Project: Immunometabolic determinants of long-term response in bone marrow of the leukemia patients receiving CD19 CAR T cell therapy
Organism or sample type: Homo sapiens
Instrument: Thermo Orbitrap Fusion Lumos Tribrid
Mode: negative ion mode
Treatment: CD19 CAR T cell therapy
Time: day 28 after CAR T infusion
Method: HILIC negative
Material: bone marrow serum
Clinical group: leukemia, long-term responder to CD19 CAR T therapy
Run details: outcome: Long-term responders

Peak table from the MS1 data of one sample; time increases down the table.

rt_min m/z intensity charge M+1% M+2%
6.58 98.025 2.4e5 - - -
6.58 290.969 1.8e5 - - -
6.58 236.105 1.7e5 1 20 -
6.58 325.089 1.4e5 - - -
6.58 258.075 1.3e5 - - -
6.58 300.067 9.1e4 - - -
6.58 316.051 8.6e4 - - -
6.58 165.019 8.1e4 - - -
6.58 196.903 7.2e4 - - -
6.59 103.004 1.2e6 1 8 -
6.59 171.066 8.0e5 - - -
6.59 197.082 5.6e5 1 13 -
6.59 211.098 5.5e5 1 11 -
6.59 149.046 4.1e5 - - -
6.59 191.020 4.0e5 - - -
6.59 195.045 3.9e5 - - -
6.59 355.013 3.2e5 1 19 -
6.59 117.019 3.1e5 - - -
6.59 271.626 2.9e5 2 27 -
6.59 286.000 2.7e5 - - -
6.59 245.043 2.2e5 - - -
6.59 350.039 1.9e5 1 16 -
6.59 127.076 1.7e5 - - -
6.59 217.048 1.3e5 - - -
6.59 146.061 1.1e5 - - -
6.59 245.139 1.0e5 - - -
6.59 95.976 1.0e5 - - -
6.59 128.035 9.1e4 - - -
6.59 231.124 8.9e4 - - -
6.59 229.108 8.5e4 - - -
6.59 247.040 7.8e4 - - -
6.60 131.035 9.0e5 - - -
6.60 187.098 8.2e5 1 11 -
6.60 190.051 3.9e5 1 10 -
6.60 207.077 3.0e5 1 15 -
6.60 181.014 2.3e5 - - -
6.60 144.045 1.8e5 - - -
6.60 243.124 1.7e5 - - -
6.60 87.045 9.7e4 - - -
6.60 515.123 8.2e4 - - -
6.61 555.082 1.1e6 1 34 8
6.61 493.112 5.9e5 1 24 8
6.61 271.963 5.8e5 - - -
6.61 173.082 5.7e5 - - -
6.61 230.013 2.0e5 - - -
6.61 202.929 1.6e5 - - -
6.61 185.082 1.6e5 - - -
6.61 456.174 1.4e5 - - -
6.61 317.080 1.0e5 - - -
6.61 113.791 9.9e4 - - -
6.61 145.051 7.6e4 - - -
6.61 199.098 7.1e4 - - -
6.62 105.016 6.3e5 - - -
6.62 151.040 5.3e5 1 8 -
6.62 107.050 4.6e5 1 7 -
6.62 175.025 3.4e5 - - -
6.62 272.969 2.6e5 - - -
6.62 165.148 2.4e5 - - -
6.62 113.789 1.1e5 - - -
6.62 564.094 1.0e5 - - -
6.62 273.976 1.0e5 - - -
6.62 309.171 9.5e4 - - -
6.62 203.935 7.4e4 - - -
6.63 301.106 5.8e5 1 21 -
6.63 113.024 3.2e5 - - -
6.63 325.184 1.9e5 1 14 -
6.63 339.200 1.0e5 - - -
6.63 85.029 8.5e4 - - -
6.63 310.151 7.5e4 - - -
6.64 179.056 7.9e5 1 6 -
6.64 135.895 6.4e5 - - -
6.64 161.046 2.1e5 - - -
6.64 311.169 1.9e5 1 23 -
6.64 269.088 1.4e5 - - -
6.64 174.077 1.3e5 - - -
6.64 239.077 9.8e4 - - -
6.64 159.066 8.4e4 - - -
6.64 297.153 8.4e4 - - -
6.65 419.229 2.2e5 - - -
6.65 535.097 2.1e5 1 30 28
6.65 341.966 1.5e5 - - -
6.65 261.029 1.0e5 - - -
6.66 242.052 2.3e5 - - -
6.66 128.072 1.7e5 - - -
6.66 345.165 1.6e5 2 40 -
6.66 323.134 1.3e5 2 33 -
6.66 230.044 8.0e4 - - -
6.67 257.035 1.6e5 - - -
6.69 251.104 1.5e6 1 12 -
6.69 280.061 1.6e5 - - -
6.69 221.093 1.3e5 - - -
6.69 309.062 9.1e4 - - -
6.69 309.592 7.9e4 2 43 -
6.70 145.014 3.0e5 - - -
6.70 142.020 1.3e5 - - -
6.70 146.983 8.4e4 - - -
6.70 255.822 7.3e4 - - -
6.70 257.819 7.1e4 - - -
6.71 441.177 1.0e6 1 23 5
6.71 94.925 3.1e5 - - -
